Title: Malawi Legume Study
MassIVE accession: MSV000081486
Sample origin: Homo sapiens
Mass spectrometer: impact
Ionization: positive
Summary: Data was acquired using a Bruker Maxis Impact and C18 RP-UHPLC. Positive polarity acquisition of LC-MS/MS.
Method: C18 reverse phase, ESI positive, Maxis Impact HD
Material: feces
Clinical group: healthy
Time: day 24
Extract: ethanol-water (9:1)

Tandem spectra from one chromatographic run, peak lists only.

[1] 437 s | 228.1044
(86.100 2); (90.975 7); (99.083 2); (108.055 8); (109.078 1);
(110.081 1); (115.030 1); (123.093 1); (133.091 1); (135.086 1);
(136.068 1); (136.086 5); (137.092 2); (141.037 1); (143.883 2);
(152.085 1); (154.098 10); (155.097 2); (156.099 1); (158.964 1);
(164.118 27); (165.115 1); (170.077 6); (171.061 1); (182.129 33);
(183.132 4); (184.136 1); (198.106 14); (214.089 4); (215.083 2);
(228.104 100)

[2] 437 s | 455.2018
(101.070 9); (114.106 7); (115.056 9); (134.967 5); (155.030 9);
(156.007 6); (164.119 65); (165.116 5); (189.109 6); (193.093 6);
(223.119 9); (227.134 9); (238.904 8); (258.045 6); (258.092 5);
(263.092 6); (266.016 5); (274.077 100); (275.082 20); (276.065 5);
(301.104 5); (313.271 4); (323.139 13); (325.201 5); (365.170 6);
(368.198 8); (370.054 4); (409.123 6); (453.327 9); (455.203 22)

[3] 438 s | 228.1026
(84.040 7); (90.976 13); (95.059 9); (96.062 10); (108.052 22);
(136.088 9); (142.043 10); (152.064 8); (154.099 47); (158.952 5);
(162.852 5); (164.116 34); (165.121 8); (170.071 15); (172.068 10);
(182.130 100); (183.114 7); (183.133 16); (198.067 9); (198.106 46);
(199.106 7); (226.161 8); (228.104 69)

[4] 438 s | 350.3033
(90.973 4); (109.101 5); (113.057 8); (131.088 5); (157.949 7);
(162.020 5); (184.075 13); (207.184 5); (264.098 5); (331.297 7);
(350.305 100)

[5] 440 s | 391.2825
(90.973 4); (113.056 7); (114.953 4); (117.999 7); (123.109 6);
(130.060 6); (147.014 7); (158.966 6); (167.048 5); (169.089 7);
(183.074 6); (184.072 5); (231.957 6); (250.176 5); (283.069 6);
(283.245 4); (315.127 7); (319.274 6); (325.210 6); (331.264 5);
(340.230 7); (345.247 4); (355.260 6); (360.937 4); (363.246 6);
(388.775 7); (389.091 4); (389.243 6); (391.285 100)

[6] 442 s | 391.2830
(82.945 3); (97.099 2); (105.002 2); (141.995 2); (142.095 3);
(174.987 2); (184.075 3); (221.126 2); (223.868 3); (235.120 2);
(239.229 2); (251.045 2); (255.038 2); (268.141 2); (303.227 10);
(304.233 2); (325.185 2); (325.209 2); (333.104 2); (337.255 2);
(345.226 3); (348.733 3); (350.123 2); (357.112 2); (360.005 2);
(363.230 2); (380.419 2); (389.246 15); (391.282 100)

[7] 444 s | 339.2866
(109.100 4); (237.081 3); (337.106 100); (337.268 12); (339.286 52)

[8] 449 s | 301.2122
(90.979 2); (97.100 4); (103.075 2); (104.079 3); (127.150 2);
(137.134 1); (139.142 2); (151.146 1); (154.092 3); (159.092 2);
(175.122 2); (189.171 2); (240.244 5); (257.254 2); (258.180 2);
(258.249 21); (259.256 5); (275.258 2); (276.234 4); (276.257 5);
(298.265 2); (299.152 3); (301.212 100)

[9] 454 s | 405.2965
(97.090 6); (107.085 6); (109.102 6); (111.085 9); (165.016 5);
(190.020 8); (195.134 7); (222.128 7); (229.014 5); (297.145 9);
(300.893 8); (303.223 5); (303.260 5); (339.208 5); (346.983 5);
(350.152 6); (353.215 5); (360.218 7); (365.149 6); (369.184 8);
(403.239 5); (405.301 100)

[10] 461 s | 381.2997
(80.944 4); (135.004 7); (148.010 4); (149.132 5); (151.095 11);
(165.163 6); (170.029 5); (181.084 4); (189.005 6); (206.980 6);
(225.034 4); (239.108 5); (252.160 4); (255.083 4); (261.086 4);
(263.125 7); (289.938 7); (298.145 6); (302.241 5); (311.833 6);
(322.174 5); (335.179 7); (342.868 8); (357.200 5); (379.183 10);
(379.323 6); (381.296 100)

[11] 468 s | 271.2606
(83.022 26); (85.104 99); (118.073 37); (148.085 24); (160.106 23);
(173.079 33); (184.877 31); (214.114 23); (217.128 30); (228.105 29);
(229.118 29); (229.195 27); (230.148 100); (231.137 41)

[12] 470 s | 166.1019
(83.060 10); (85.044 9); (97.076 5); (109.081 8); (120.054 6);
(123.092 4); (124.088 100); (125.066 4); (125.091 20); (149.088 5);
(151.099 5); (164.083 4); (166.098 89)
